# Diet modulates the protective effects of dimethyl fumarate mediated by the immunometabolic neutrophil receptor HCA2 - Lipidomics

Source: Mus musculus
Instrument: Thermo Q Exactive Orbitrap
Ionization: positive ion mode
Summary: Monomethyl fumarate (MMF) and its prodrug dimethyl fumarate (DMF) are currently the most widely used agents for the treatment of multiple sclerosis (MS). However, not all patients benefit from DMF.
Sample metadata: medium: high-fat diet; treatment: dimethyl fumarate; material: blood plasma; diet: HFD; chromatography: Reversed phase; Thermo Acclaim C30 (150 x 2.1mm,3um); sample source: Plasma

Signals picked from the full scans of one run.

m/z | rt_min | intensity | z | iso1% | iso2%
1848.425 | 19.19 | 5.1e5 | 1 | 106 | -
1924.452 | 19.19 | 5.1e5 | 1 | 170 | 97
1195.657 | 19.19 | 4.5e5 | 1 | 65 | -
545.455 | 19.19 | 4.4e5 | - | - | -
730.612 | 19.19 | 3.8e5 | - | - | -
1331.633 | 19.19 | 3.0e5 | - | - | -
981.668 | 19.19 | 2.5e5 | - | - | -
702.863 | 19.19 | 2.1e5 | - | - | -
566.888 | 19.19 | 1.9e5 | - | - | -
1023.738 | 19.24 | 8.0e5 | - | - | -
1044.834 | 19.24 | 3.0e5 | 1 | 84 | -
730.894 | 19.24 | 2.1e5 | - | - | -
1771.467 | 19.24 | 2.0e5 | - | - | -
1774.409 | 19.27 | 2.7e6 | 1 | 101 | -
687.567 | 19.27 | 6.3e5 | - | - | -
1020.833 | 19.27 | 3.8e5 | - | - | -
1040.799 | 19.27 | 3.6e5 | - | - | -
310.309 | 19.27 | 2.5e5 | - | - | -
752.674 | 19.27 | 2.1e5 | 1 | 45 | -
847.677 | 19.29 | 8.1e6 | 1 | 57 | -
889.667 | 19.29 | 2.2e6 | 1 | 61 | -
571.471 | 19.29 | 1.8e6 | 1 | 43 | -
1748.395 | 19.29 | 1.3e6 | 1 | 103 | -
1798.408 | 19.29 | 1.0e6 | 1 | 118 | -
913.669 | 19.29 | 1.0e6 | 1 | 64 | -
778.690 | 19.29 | 9.9e5 | 1 | 54 | -
783.645 | 19.29 | 6.9e5 | - | - | -
863.651 | 19.29 | 6.2e5 | 1 | 60 | -
809.660 | 19.29 | 4.8e5 | - | - | -
850.689 | 19.29 | 3.6e5 | - | - | -
826.700 | 19.29 | 3.5e5 | - | - | -
512.916 | 19.29 | 2.0e5 | - | - | -
912.763 | 19.33 | 5.2e6 | 1 | 59 | 22
917.719 | 19.33 | 2.9e6 | - | - | -
886.747 | 19.33 | 2.3e6 | 1 | 70 | -
891.705 | 19.33 | 1.9e6 | - | - | -
910.760 | 19.33 | 7.9e5 | 1 | 55 | -
804.705 | 19.33 | 7.6e5 | 1 | 81 | -
1850.439 | 19.37 | 2.7e6 | 1 | 153 | -
944.689 | 19.42 | 9.1e6 | - | - | -
597.486 | 19.42 | 6.2e6 | 1 | 34 | -
1289.661 | 19.42 | 1.7e6 | 1 | 62 | -
890.780 | 19.42 | 1.5e6 | 1 | 40 | -
969.832 | 19.42 | 1.4e6 | 1 | 87 | 51
626.516 | 19.42 | 1.1e6 | - | - | -
1007.683 | 19.42 | 1.1e6 | 1 | 89 | 54
1425.388 | 19.42 | 9.8e5 | - | - | -
831.725 | 19.42 | 9.8e5 | - | - | -
995.846 | 19.42 | 8.1e5 | - | - | -
957.770 | 19.42 | 6.9e5 | - | - | -
956.765 | 19.42 | 5.6e5 | - | - | -
543.439 | 19.42 | 4.6e5 | - | - | -
383.329 | 19.42 | 3.8e5 | - | - | -
985.793 | 19.46 | 6.4e6 | - | - | -
1017.711 | 19.46 | 6.4e6 | 1 | 65 | 18
647.501 | 19.46 | 6.2e6 | 1 | 62 | -
1821.486 | 19.46 | 5.2e6 | 1 | 100 | -
1153.682 | 19.46 | 3.0e6 | 1 | 75 | -
1221.670 | 19.46 | 1.9e6 | 1 | 65 | -
1034.700 | 19.46 | 1.4e6 | - | - | -
880.737 | 19.46 | 1.4e6 | 1 | 72 | -
950.826 | 19.46 | 1.1e6 | - | - | -
1892.427 | 19.46 | 9.8e5 | 1 | 118 | -
1290.405 | 19.46 | 8.0e5 | - | - | -
1002.741 | 19.46 | 5.9e5 | - | - | -
811.602 | 19.46 | 5.5e5 | - | - | -
1826.440 | 19.50 | 1.0e7 | 1 | 130 | -
999.737 | 19.50 | 4.6e6 | 1 | 78 | -
1795.472 | 19.50 | 1.1e6 | 1 | 129 | -
911.708 | 19.50 | 6.4e5 | - | - | -
813.684 | 19.50 | 3.8e5 | - | - | -
1800.425 | 19.54 | 3.8e6 | 1 | 127 | -
771.645 | 19.54 | 2.7e6 | - | - | -
1725.399 | 19.54 | 2.1e6 | - | - | -
872.750 | 19.54 | 8.6e5 | - | - | -
915.682 | 19.59 | 6.2e6 | 1 | 65 | 21
766.690 | 19.59 | 6.1e6 | 1 | 60 | -
1776.424 | 19.59 | 6.0e6 | 1 | 127 | -
877.727 | 19.59 | 4.6e6 | 1 | 73 | -
1750.408 | 19.59 | 3.1e6 | 1 | 119 | -
369.350 | 19.59 | 2.8e6 | 1 | 27 | -
936.777 | 19.59 | 2.5e6 | 1 | 59 | 55
740.674 | 19.59 | 2.5e6 | 1 | 44 | -
887.709 | 19.59 | 1.6e6 | - | - | -
1852.457 | 19.63 | 2.2e6 | 1 | 173 | -
1848.503 | 19.63 | 1.7e6 | - | - | -
1674.379 | 19.63 | 1.6e6 | 1 | 120 | -
706.612 | 19.63 | 1.1e6 | - | - | -
1073.897 | 19.63 | 1.1e6 | 1 | 84 | -
937.723 | 19.63 | 1.0e6 | - | - | -
962.789 | 19.67 | 8.5e6 | 1 | 60 | 29
602.521 | 19.67 | 7.6e6 | 1 | 25 | -
1700.393 | 19.67 | 7.0e6 | 1 | 141 | -
961.794 | 19.67 | 6.5e6 | - | - | -
1721.455 | 19.67 | 6.2e6 | 1 | 115 | -
993.712 | 19.67 | 5.8e6 | 1 | 46 | -
932.767 | 19.67 | 5.8e6 | 1 | 61 | -
1875.522 | 19.67 | 5.6e6 | - | - | -
958.783 | 19.67 | 5.0e6 | 1 | 70 | -
856.737 | 19.67 | 4.3e6 | 1 | 62 | -
